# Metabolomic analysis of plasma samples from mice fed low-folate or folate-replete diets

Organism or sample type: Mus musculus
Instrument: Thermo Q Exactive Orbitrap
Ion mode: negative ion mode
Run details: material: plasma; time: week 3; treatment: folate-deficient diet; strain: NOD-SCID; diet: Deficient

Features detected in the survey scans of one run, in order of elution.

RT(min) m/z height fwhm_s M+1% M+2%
2.67 132.075 3.0e4 18 - -
2.69 253.018 2.0e5 13 14 -
2.69 204.125 2.0e5 17 - -
2.69 149.025 4.9e4 19 - -
2.71 171.067 1.4e5 55 - -
2.71 202.094 4.2e4 28 - -
2.71 248.006 4.0e4 11 - -
2.71 159.030 3.3e4 14 - -
2.71 184.992 3.3e4 12 - -
2.73 181.992 1.8e5 11 - -
2.73 98.025 1.4e5 23 - -
2.73 156.031 1.0e5 32 - -
2.73 366.033 8.9e4 20 - -
2.75 148.041 6.0e4 12 - -
2.77 139.004 2.6e5 11 - -
2.77 466.309 3.7e4 73 - -
2.77 171.832 3.3e4 25 - -
2.79 202.073 1.8e5 33 - -
2.79 173.987 1.1e5 10 - -
2.79 273.065 1.0e5 20 - -
2.81 194.906 1.3e5 73 - -
2.81 167.837 5.4e4 40 - -
2.81 223.098 3.8e4 32 - -
2.81 141.020 3.1e4 12 - -
2.85 241.120 1.0e5 37 - -
2.91 228.136 4.8e4 25 - -
2.93 167.083 6.9e4 46 - -
2.93 233.104 5.7e4 42 - -
2.93 249.089 4.3e4 24 - -
2.93 316.152 3.8e4 24 - -
2.93 293.920 3.2e4 16 - -
2.95 159.103 1.2e5 36 - -
2.95 295.918 3.2e4 11 - -
2.95 284.162 3.2e4 25 - -
2.97 209.046 3.1e5 21 11 -
2.97 279.996 3.0e5 11 11 10
2.97 147.067 1.4e5 25 - -
2.97 133.087 1.0e5 17 - -
2.97 157.099 6.0e4 14 - -
2.99 100.946 2.5e5 8 - -
2.99 199.025 1.2e5 12 - -
2.99 165.100 4.6e4 26 - -
2.99 341.125 4.1e4 25 - -
2.99 352.017 3.5e4 12 - -
2.99 400.199 3.2e4 11 - -
3.01 213.089 1.4e5 32 - -
3.01 134.061 6.5e4 20 - -
3.01 168.067 4.9e4 36 - -
3.01 224.093 3.3e4 186 - -
3.03 157.051 1.4e5 43 - -
3.03 121.041 1.3e5 11 - -
3.03 188.093 1.1e5 26 - -
3.03 319.141 1.0e5 33 - -
3.03 156.067 8.4e4 55 - -
3.03 286.178 7.3e4 19 - -
3.03 431.076 5.8e4 23 - -
3.03 155.035 4.7e4 16 - -
3.03 295.140 4.6e4 45 - -
3.03 135.971 3.6e4 205 - -
3.05 190.055 3.3e5 23 9 -
3.05 244.029 9.9e4 11 - -
3.05 241.083 7.9e4 17 - -
3.05 337.040 5.2e4 16 - -
3.07 168.031 2.4e5 11 - -
3.07 247.119 7.6e4 37 - -
3.07 281.140 7.0e4 44 - -
3.07 301.112 5.7e4 31 - -
3.07 198.069 4.6e4 16 - -
3.09 144.046 9.9e4 18 - -
3.09 133.992 5.4e4 8 - -
3.09 279.124 4.2e4 41 - -
3.09 297.099 3.5e4 27 - -
3.11 188.036 1.2e5 16 19 -
3.11 189.077 4.4e4 50 - -
3.11 99.045 4.3e4 54 - -
3.11 154.999 3.8e4 16 - -
3.11 342.114 3.5e4 53 - -
3.11 255.051 3.2e4 18 - -
3.13 245.094 2.4e5 18 - -
3.13 165.997 6.2e4 14 - -
3.13 142.958 5.4e4 10 - -
3.14 164.900 3.2e5 10 - -
3.14 166.897 5.6e4 8 - -
3.14 156.997 5.5e4 10 - -
3.14 130.066 4.3e4 12 - -
3.14 196.008 3.6e4 8 - -
3.14 187.117 3.3e4 28 - -
3.14 256.131 3.1e4 18 - -
3.16 263.060 8.8e4 19 - -
3.16 124.041 4.8e4 22 - -
3.16 169.051 4.3e4 28 - -
3.18 253.145 2.2e5 42 - -
3.18 195.067 6.5e4 16 - -
3.18 183.030 4.6e4 16 - -
3.20 186.114 3.0e5 28 - -
3.20 151.052 1.5e5 13 - -
3.20 246.097 3.4e4 18 - -
3.22 205.868 8.3e4 36 - -
3.22 260.151 4.4e4 28 - -
3.22 414.226 4.0e4 50 - -
3.22 195.034 3.1e4 14 - -
3.24 134.865 3.3e5 51 - -
3.24 107.934 1.8e5 120 - -
3.24 198.865 9.5e4 38 - -
3.24 259.046 7.2e4 17 - -
3.24 146.908 5.5e4 10 - -
3.24 114.020 5.4e4 19 - -
3.24 185.869 3.5e4 40 - -
3.24 187.867 3.4e4 60 - -
3.24 126.936 3.3e4 8 - -
3.24 94.984 3.1e4 14 - -
3.26 116.935 2.8e5 219 - -
3.26 203.869 1.0e5 29 - -
3.26 122.025 5.7e4 16 - -
3.26 131.035 5.2e4 23 - -
3.26 225.041 4.2e4 28 - -
3.28 292.768 1.0e5 20 - -
3.28 285.800 7.0e4 18 - -
3.28 254.148 3.8e4 42 - -
3.28 132.930 3.5e4 75 - -
3.28 303.766 3.3e4 28 - -
3.30 229.039 2.3e5 13 - -
3.30 99.009 1.3e5 22 - -
3.30 251.114 6.0e4 30 - -
3.30 181.051 5.4e4 17 - -
3.30 113.036 5.3e4 13 - -
3.30 283.802 5.2e4 22 - -
3.30 188.072 3.5e4 17 - -
3.32 186.078 4.4e4 41 - -
3.34 285.157 8.7e4 24 - -
3.34 204.982 7.8e4 11 - -
3.34 130.931 6.1e4 112 - -
3.34 144.970 6.0e4 11 - -
3.34 211.062 4.1e4 25 - -
3.34 100.041 3.2e4 173 - -
3.34 149.025 3.2e4 19 - -
3.36 176.039 2.0e5 23 - -
3.36 101.025 1.1e5 20 - -
3.36 152.987 7.4e4 10 - -
3.38 227.104 2.3e5 29 - -
3.38 401.158 3.1e4 37 - -
3.40 384.226 7.9e4 43 - -
3.40 413.205 5.5e4 51 - -
3.44 411.156 9.1e4 11 - -
3.44 510.225 3.6e4 10 - -
3.46 340.119 1.8e5 10 13 -
3.46 96.960 1.6e5 11 - -
3.46 127.004 9.6e4 13 - -
3.46 376.017 6.1e4 16 - -
3.46 376.935 6.1e4 10 - -
3.46 125.991 5.0e4 8 - -
3.46 218.997 3.2e4 11 - -
3.48 370.130 1.2e5 12 - -
3.48 298.957 6.9e4 10 - -
3.48 165.056 5.9e4 20 - -
3.48 81.035 5.4e4 18 - -
3.48 277.120 3.9e4 40 - -
3.48 412.141 3.1e4 5 - -
3.50 169.015 1.3e5 16 - -
3.50 104.072 4.0e4 12 - -
3.52 231.078 6.6e4 19 - -
3.52 124.017 4.6e4 13 - -
3.52 95.014 4.0e4 17 - -
3.54 158.119 8.3e4 20 - -
3.56 208.066 5.8e4 23 - -
3.56 284.089 4.3e4 17 - -
3.58 139.077 6.4e4 14 - -
3.58 145.087 5.7e4 30 - -
3.58 187.109 5.4e4 25 - -
3.58 251.104 4.2e4 43 - -
3.60 286.105 3.6e4 30 - -
3.60 282.984 3.3e4 14 - -
3.60 455.263 3.2e4 38 - -
3.62 193.062 6.9e4 17 - -
3.62 255.089 4.9e4 26 - -
3.62 237.092 3.3e4 40 - -
3.62 138.056 3.1e4 37 - -
3.62 213.013 3.0e4 23 - -
3.64 180.034 1.2e5 18 - -
3.64 90.954 4.0e4 19 - -
3.64 243.135 3.8e4 48 - -
3.64 387.070 3.1e4 28 - -
3.64 161.082 3.1e4 31 - -
3.66 275.097 3.5e4 31 - -
3.68 236.932 4.2e4 16 - -
3.70 143.083 1.9e5 19 - -
3.70 85.030 1.6e5 29 - -
3.70 93.046 1.4e5 16 - -
3.70 227.068 5.4e4 17 - -
3.70 125.072 4.6e4 20 - -
3.72 144.067 2.3e5 34 - -
3.72 195.030 9.9e4 18 - -
3.72 234.934 6.7e4 18 - -
3.72 150.020 5.8e4 14 - -
3.72 151.007 4.8e4 17 - -
3.74 159.067 7.6e4 26 - -
3.74 217.109 3.3e4 48 - -
3.76 203.998 1.0e5 12 - -
3.76 177.023 4.5e4 17 - -
3.76 203.002 4.2e4 12 - -
